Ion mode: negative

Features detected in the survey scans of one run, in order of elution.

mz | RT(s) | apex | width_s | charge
101.931 | 931 | 3.0e1 | 4 | -
102.929 | 931 | 1.2e1 | 5 | -
208.826 | 933 | 1.9e1 | 3 | -
167.867 | 933 | 7.8e0 | 5 | -
627.463 | 934 | 2.5e1 | 6 | -
390.705 | 934 | 9.4e0 | 4 | -
136.893 | 934 | 4.1e1 | 9 | -
176.862 | 934 | 1.3e1 | 4 | -
274.792 | 935 | 3.1e1 | 6 | -
174.865 | 935 | 2.9e1 | 7 | -
241.797 | 935 | 8.1e0 | 7 | -
325.193 | 935 | 3.0e1 | 5 | -
183.863 | 936 | 1.6e1 | 11 | -
425.261 | 936 | 1.1e1 | 3 | -
127.939 | 936 | 8.1e0 | 3 | -
132.922 | 936 | 8.5e0 | 5 | -
201.861 | 937 | 3.1e1 | 5 | -
308.754 | 937 | 2.8e1 | 6 | -
126.933 | 937 | 9.1e0 | 11 | -
311.173 | 937 | 9.1e0 | 4 | -
212.830 | 937 | 6.1e0 | 5 | -
272.790 | 937 | 1.7e1 | 6 | -
299.784 | 937 | 1.6e1 | 8 | -
120.907 | 937 | 1.2e1 | 4 | -
146.922 | 938 | 7.5e0 | 4 | -
395.268 | 938 | 1.1e1 | 7 | -
176.862 | 939 | 1.7e1 | 4 | -
815.550 | 940 | 9.1e0 | 5 | -
174.872 | 941 | 2.4e1 | 4 | -
169.878 | 941 | 1.0e1 | 8 | -
123.903 | 941 | 1.0e1 | 9 | -
425.112 | 941 | 9.1e0 | 4 | -
325.192 | 941 | 2.7e1 | 5 | -
118.933 | 941 | 2.4e1 | 7 | -
341.718 | 941 | 7.8e0 | 2 | -
276.798 | 942 | 1.8e1 | 6 | -
697.509 | 942 | 1.0e1 | 4 | -
494.119 | 942 | 9.1e0 | 6 | -
174.868 | 943 | 2.4e1 | 5 | -
113.927 | 943 | 3.8e1 | 4 | -
325.187 | 943 | 2.9e1 | 4 | -
310.751 | 943 | 2.1e1 | 5 | -
263.173 | 943 | 2.1e1 | 7 | -
102.938 | 943 | 1.9e1 | 7 | -
833.474 | 943 | 6.9e0 | 5 | -
407.272 | 944 | 1.7e1 | 4 | -
669.514 | 944 | 1.5e1 | 4 | -
132.870 | 944 | 8.6e0 | 12 | -
1002.272 | 944 | 7.1e0 | 3 | -
125.933 | 944 | 3.8e1 | 3 | -
118.907 | 944 | 1.5e1 | 5 | -
292.773 | 945 | 1.4e1 | 4 | -
267.794 | 945 | 1.1e1 | 3 | -
150.895 | 945 | 8.1e0 | 4 | -
705.465 | 946 | 2.3e1 | 6 | -
669.476 | 946 | 1.0e1 | 4 | -
925.233 | 946 | 2.3e1 | 4 | -
145.928 | 946 | 1.1e1 | 10 | -
325.186 | 947 | 3.7e1 | 3 | -
189.855 | 947 | 1.3e1 | 7 | -
144.924 | 947 | 3.7e1 | 12 | -
210.831 | 947 | 1.0e1 | 3 | -
308.755 | 948 | 2.5e1 | 4 | -
926.240 | 948 | 1.7e1 | 8 | -
283.782 | 948 | 1.3e1 | 3 | -
709.517 | 948 | 9.7e0 | 4 | -
234.820 | 949 | 3.2e1 | 4 | -
135.895 | 949 | 1.3e1 | 6 | -
695.568 | 949 | 1.1e1 | 4 | -
236.824 | 949 | 1.5e1 | 6 | -
290.793 | 949 | 1.1e1 | 2 | -
613.399 | 950 | 2.2e1 | 5 | -
409.277 | 950 | 2.3e1 | 2 | -
457.324 | 950 | 1.2e1 | 4 | -
407.273 | 951 | 1.7e1 | 4 | -
272.796 | 951 | 1.3e1 | 6 | -
187.853 | 951 | 6.7e0 | 5 | -
465.347 | 951 | 1.7e1 | 4 | -
176.863 | 951 | 1.5e1 | 5 | -
325.192 | 952 | 3.3e1 | 5 | -
409.287 | 952 | 1.9e1 | 4 | -
136.894 | 953 | 4.0e1 | 9 | -
118.933 | 953 | 2.1e1 | 8 | -
299.780 | 953 | 1.5e1 | 5 | -
707.474 | 953 | 1.5e1 | 4 | -
263.168 | 953 | 1.9e1 | 8 | -
102.934 | 953 | 1.5e1 | 6 | -
202.861 | 953 | 1.3e1 | 8 | -
293.182 | 954 | 3.4e1 | 3 | -
925.242 | 954 | 2.4e1 | 13 | -
805.623 | 954 | 1.9e1 | 2 | -
236.815 | 954 | 1.4e1 | 5 | -
162.847 | 954 | 1.4e1 | 7 | -
197.863 | 954 | 1.4e1 | 4 | -
160.844 | 954 | 1.2e1 | 4 | -
701.513 | 955 | 1.7e1 | 3 | -
339.199 | 955 | 1.7e1 | 6 | -
135.897 | 955 | 1.2e1 | 4 | -
293.187 | 956 | 3.6e1 | 4 | -
683.504 | 956 | 2.4e1 | 6 | -
